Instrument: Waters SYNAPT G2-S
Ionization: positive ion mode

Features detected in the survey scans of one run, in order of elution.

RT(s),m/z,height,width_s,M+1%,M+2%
520,196.9179,1.1e3,46,-,-
520,162.8995,1.1e3,87,-,-
520,293.1706,1.0e3,46,-,-
520,370.8588,9.0e2,29,-,-
520,757.3945,8.7e2,22,-,-
520,312.2271,8.0e2,29,-,-
520,155.1180,7.9e2,33,-,-
520,158.0126,7.7e2,24,-,-
520,334.9218,7.5e2,34,-,-
520,211.1801,7.5e2,121,-,-
520,541.2659,6.6e2,37,-,-
520,344.9826,6.3e2,33,-,-
520,325.1886,6.0e2,42,-,-
523,704.1980,1.8e3,97,-,-
523,318.2022,1.7e3,33,-,-
523,831.6831,1.3e3,33,-,-
528,431.2251,1.3e3,33,-,-
528,228.1528,1.1e3,33,-,-
528,331.1929,8.6e2,29,-,-
532,249.1438,1.8e3,50,-,-
532,218.1851,1.6e3,21,-,-
532,295.1858,1.5e3,144,-,-
532,132.1019,1.4e3,143,-,-
532,351.0979,1.3e3,50,-,-
532,206.1381,1.2e3,55,-,-
532,428.2476,1.1e3,67,-,-
532,811.5923,1.0e3,59,-,-
532,838.2305,1.0e3,50,-,-
532,251.1635,1.0e3,37,-,-
532,303.2389,9.9e2,38,-,-
536,476.2749,2.2e3,134,-,-
536,322.2120,1.7e3,113,-,-
536,125.1114,1.6e3,25,-,-
536,203.1498,1.6e3,135,-,-
536,283.1741,1.6e3,54,-,-
536,285.1430,1.5e3,71,-,-
536,152.1070,1.4e3,139,-,-
536,189.1599,1.2e3,38,-,-
536,495.2548,1.2e3,29,-,-
536,485.2994,1.2e3,89,-,-
536,320.2173,1.2e3,144,-,-
536,239.1485,1.1e3,193,-,-
536,506.2443,1.0e3,38,-,-
536,533.2628,1.0e3,26,-,-
536,459.2771,1.0e3,54,-,-
536,166.0861,8.6e2,45,-,-
536,467.2452,8.2e2,50,-,-
541,252.1221,2.4e3,45,-,-
541,270.1334,2.2e3,30,-,-
541,813.6305,1.9e3,97,-,-
541,827.6498,1.8e3,68,-,-
541,339.2275,1.7e3,25,-,-
541,208.1173,1.6e3,33,-,-
541,843.6841,1.4e3,118,-,-
541,413.2642,1.4e3,80,-,-
541,189.1342,1.4e3,43,-,-
541,195.1127,1.3e3,45,-,-
541,412.7486,1.2e3,33,-,-
541,268.1648,1.1e3,52,-,-
541,169.0972,1.0e3,46,-,-
541,710.1995,9.6e2,25,-,-
544,149.0236,2.2e3,155,-,-
544,831.6778,2.2e3,71,54,-
544,640.3424,2.0e3,22,-,-
544,679.3120,2.0e3,37,-,-
544,204.1129,1.7e3,127,-,-
544,258.1340,1.7e3,59,-,-
544,787.6109,1.7e3,63,-,-
544,390.1868,1.5e3,21,-,-
544,801.6348,1.5e3,73,76,-
544,162.0762,1.1e3,67,-,-
544,353.2172,1.1e3,54,-,-
544,225.1606,1.0e3,33,-,-
544,429.2883,9.9e2,54,-,-
544,153.0910,9.4e2,38,-,-
544,470.2688,9.2e2,21,-,-
549,206.1174,1.8e3,148,-,-
549,844.6836,1.8e3,29,-,-
549,146.0815,1.4e3,38,-,-
549,458.2205,1.2e3,55,-,-
549,445.2625,1.2e3,59,-,-
549,264.1932,1.2e3,43,-,-
549,705.1832,1.2e3,76,-,-
549,180.1018,1.1e3,118,-,-
549,652.4072,1.1e3,68,-,-
549,234.1334,1.1e3,113,-,-
549,835.5945,1.0e3,42,-,-
549,170.1370,1.0e3,55,-,-
549,380.2938,1.0e3,29,-,-
549,242.1859,8.4e2,38,-,-
553,803.6492,2.3e3,66,48,-
553,626.3267,2.2e3,37,-,-
553,763.2146,2.1e3,164,-,-
553,789.6320,2.0e3,88,-,-
553,327.1996,1.9e3,143,-,-
553,437.3129,1.5e3,150,-,-
553,608.3846,1.4e3,135,-,-
553,430.0871,1.2e3,50,-,-
553,839.6560,1.0e3,26,-,-
553,309.1890,9.2e2,59,-,-
553,504.1072,9.2e2,50,-,-
558,428.2850,2.5e3,76,-,-
558,845.6957,2.3e3,50,-,-
558,241.1179,2.0e3,47,-,-
558,519.1771,1.8e3,110,-,-
558,844.6939,1.6e3,30,-,-
558,818.6672,1.3e3,106,-,-
558,309.1857,1.3e3,64,-,-
558,550.8303,1.2e3,38,-,-
558,292.1910,1.0e3,55,-,-
558,236.1645,1.0e3,17,-,-
558,154.0865,1.0e3,55,-,-
558,166.1590,8.2e2,64,-,-
562,341.0172,2.2e3,134,-,-
562,750.5184,1.7e3,64,-,-
562,399.2488,1.7e3,106,-,-
562,127.0729,1.7e3,152,-,-
562,612.3096,1.6e3,33,-,-
562,365.2762,1.5e3,134,-,-
562,271.0801,1.3e3,35,-,-
562,212.1644,1.2e3,143,-,-
562,689.2024,1.1e3,63,-,-
562,219.1871,1.1e3,127,-,-
562,294.1536,1.1e3,81,-,-
562,252.1958,1.1e3,21,-,-
562,562.2922,1.0e3,37,-,-
562,171.1135,9.4e2,59,-,-
562,221.0841,8.5e2,68,-,-
562,149.0595,7.4e2,38,-,-
565,228.1596,2.3e3,38,-,-
565,311.1946,2.1e3,47,-,-
565,252.1701,2.0e3,157,-,-
565,837.2234,1.9e3,76,-,-
565,208.1334,1.9e3,68,-,-
565,294.2048,1.8e3,195,-,-
565,188.1155,1.6e3,47,-,-
565,430.2410,1.5e3,47,-,-
565,138.0914,1.4e3,172,-,-
565,237.1589,1.3e3,64,-,-
565,371.1032,1.3e3,45,-,-
565,415.2517,1.3e3,85,-,-
565,152.0704,1.3e3,50,-,-
565,250.0740,1.1e3,21,-,-
565,104.0707,1.1e3,97,-,-
565,757.4010,8.1e2,50,-,-
570,817.6643,2.3e3,68,-,-
570,829.6653,2.0e3,110,79,-
570,550.3327,1.6e3,102,-,-
570,247.0927,1.6e3,30,-,-
570,270.1805,1.4e3,75,-,-
570,723.5092,1.1e3,38,-,-
570,299.1612,1.1e3,47,-,-
570,214.6464,1.1e3,35,-,-
570,839.6265,1.1e3,47,-,-
570,231.2506,8.3e2,30,-,-
574,591.3155,1.3e3,54,-,-
574,745.5454,1.3e3,83,-,-
574,843.6666,1.3e3,17,-,-
574,503.1056,1.2e3,190,-,-
574,244.1181,1.1e3,47,-,-
574,439.1936,1.1e3,30,-,-
574,750.5629,1.0e3,33,-,-
574,607.3875,1.0e3,68,-,-
574,638.3253,9.8e2,43,-,-
574,182.1177,9.6e2,59,-,-
574,156.0770,8.9e2,52,-,-
574,195.1855,8.7e2,30,-,-
574,184.1808,7.9e2,80,-,-
579,122.0813,1.5e3,118,-,-
579,246.1333,1.3e3,30,-,-
579,282.0525,1.0e3,71,-,-
579,299.1883,9.0e2,25,-,-
583,824.5527,1.7e3,118,75,-
583,814.6351,1.7e3,76,-,-
583,176.1266,1.3e3,38,-,-
583,525.2767,1.1e3,42,-,-
583,551.3291,1.0e3,35,-,-
583,170.1362,9.7e2,35,-,-
583,665.4586,9.2e2,33,-,-
583,105.9542,7.1e2,22,-,-
588,429.0871,2.2e3,181,-,-
588,371.2261,1.8e3,190,-,-
588,169.9665,1.8e3,59,-,-
588,317.2173,1.6e3,106,-,-
588,787.5972,1.6e3,83,-,-
588,796.9101,1.5e3,43,-,-
588,592.8278,1.4e3,30,-,-
588,625.3272,1.3e3,26,-,-
588,222.1335,1.3e3,148,-,-
588,520.3314,1.2e3,42,-,-
588,240.1705,1.1e3,89,-,-
588,432.2792,1.0e3,139,-,-
588,363.3085,8.9e2,75,-,-
588,207.0317,8.4e2,59,-,-
591,133.0859,1.9e3,212,-,-
591,590.8141,1.9e3,55,-,-
591,307.2009,1.8e3,177,-,-
591,410.0888,1.7e3,26,-,-
591,269.1496,1.4e3,71,-,-
591,582.8249,1.4e3,38,-,-
